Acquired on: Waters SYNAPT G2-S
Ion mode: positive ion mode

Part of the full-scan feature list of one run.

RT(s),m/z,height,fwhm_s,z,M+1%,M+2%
625,696.6419,4.9e3,29,-,-,-
625,733.6780,4.7e3,24,-,-,-
625,700.4598,4.4e3,59,-,-,-
625,687.8393,4.0e3,21,-,-,-
630,721.4646,1.0e4,43,-,-,-
630,717.4603,8.2e3,29,-,-,-
630,785.4920,8.2e3,29,-,-,-
630,661.4275,6.9e3,46,-,-,-
630,791.5141,6.5e3,33,-,-,-
630,705.2541,6.3e3,17,-,-,-
630,745.4863,6.2e3,37,-,-,-
630,704.2662,5.9e3,21,-,-,-
630,713.8577,5.8e3,43,-,-,-
630,668.4173,5.6e3,33,-,-,-
630,664.9217,5.1e3,33,-,-,-
630,670.9349,4.9e3,21,-,-,-
630,763.2968,4.8e3,21,-,-,-
630,743.0783,4.5e3,50,-,-,-
630,648.4118,4.2e3,17,-,-,-
630,706.4545,4.1e3,43,-,-,-
634,686.4406,1.1e4,37,-,-,-
634,724.4693,8.9e3,34,-,-,-
634,773.4841,8.8e3,71,-,-,-
634,688.4333,7.8e3,42,-,-,-
634,771.5023,7.4e3,38,-,-,-
634,733.2824,6.7e3,21,-,-,-
634,726.6579,6.3e3,21,-,-,-
634,801.5084,5.2e3,16,-,-,-
634,702.6184,5.1e3,33,-,-,-
634,764.6837,4.8e3,17,-,-,-
634,679.9270,4.7e3,21,-,-,-
634,720.7903,4.6e3,24,-,-,-
634,705.2928,4.6e3,50,-,-,-
634,717.0602,4.5e3,21,-,-,-
634,792.9099,4.5e3,16,-,-,-
634,801.5288,4.3e3,17,-,-,-
634,664.7541,4.1e3,17,-,-,-
634,735.7994,3.9e3,24,-,-,-
639,759.4787,1.0e4,33,-,-,-
639,697.4435,7.9e3,54,-,-,-
639,745.2889,7.3e3,24,-,-,-
639,685.4513,7.1e3,17,-,-,-
639,751.4878,6.9e3,105,-,-,-
639,712.6297,6.2e3,24,-,-,-
639,716.6618,5.8e3,17,-,-,-
639,767.6756,5.5e3,16,-,-,-
639,715.8678,5.2e3,29,-,-,-
639,719.4671,5.2e3,46,2,128,-
639,724.2736,5.1e3,21,-,-,-
639,728.8646,5.0e3,17,-,-,-
639,705.7832,4.8e3,21,-,-,-
639,779.2851,4.6e3,50,-,-,-
639,754.9795,4.5e3,21,-,-,-
639,723.2880,4.4e3,34,-,-,-
639,738.2620,4.0e3,21,-,-,-
639,782.5045,3.9e3,46,-,-,-
642,766.4899,9.5e3,71,-,-,-
642,682.4346,7.1e3,33,-,-,-
642,769.4905,6.9e3,67,-,-,-
642,715.4663,6.6e3,24,-,-,-
642,713.4522,6.1e3,21,-,-,-
642,649.4196,6.0e3,29,-,-,-
642,698.4426,5.8e3,45,-,-,-
642,674.4340,5.7e3,24,-,-,-
642,707.8588,5.2e3,21,-,-,-
642,709.0444,4.9e3,29,-,-,-
642,736.2831,4.5e3,45,-,-,-
642,657.4227,4.3e3,51,-,-,-
642,719.8596,4.0e3,26,-,-,-
646,731.4568,6.2e3,45,-,-,-
646,726.4716,5.6e3,38,-,-,-
646,736.0841,4.7e3,24,-,-,-
646,775.3018,4.6e3,24,-,-,-
646,738.0680,4.4e3,24,-,-,-
646,688.2733,4.1e3,29,-,-,-
646,705.1235,4.0e3,16,-,-,-
651,729.4676,8.5e3,45,-,-,-
651,824.5345,5.2e3,45,-,-,-
651,799.4995,4.6e3,46,-,-,-
651,651.4188,4.1e3,34,-,-,-
651,737.0771,3.9e3,16,-,-,-
655,768.4911,5.5e3,46,-,-,-
655,728.4764,5.5e3,21,1,66,-
655,731.4681,4.9e3,24,-,-,-
655,774.5002,4.7e3,70,-,-,-
655,644.4088,4.4e3,33,-,-,-
655,765.5026,4.1e3,75,-,-,-
659,788.5067,4.5e3,21,-,-,-
659,691.2732,4.2e3,38,-,-,-
659,741.4714,4.1e3,50,-,-,-
659,702.4396,3.9e3,65,-,-,-
659,739.8806,3.8e3,17,-,-,-
663,683.4467,4.4e3,29,-,-,-
668,718.4690,5.2e3,63,-,-,-
668,721.4792,5.1e3,45,-,-,-
668,709.4695,4.4e3,67,-,-,-
668,767.5033,4.0e3,21,-,-,-
668,731.2734,4.0e3,29,-,-,-
668,688.4428,3.8e3,61,-,-,-
672,675.4375,4.0e3,53,-,-,-
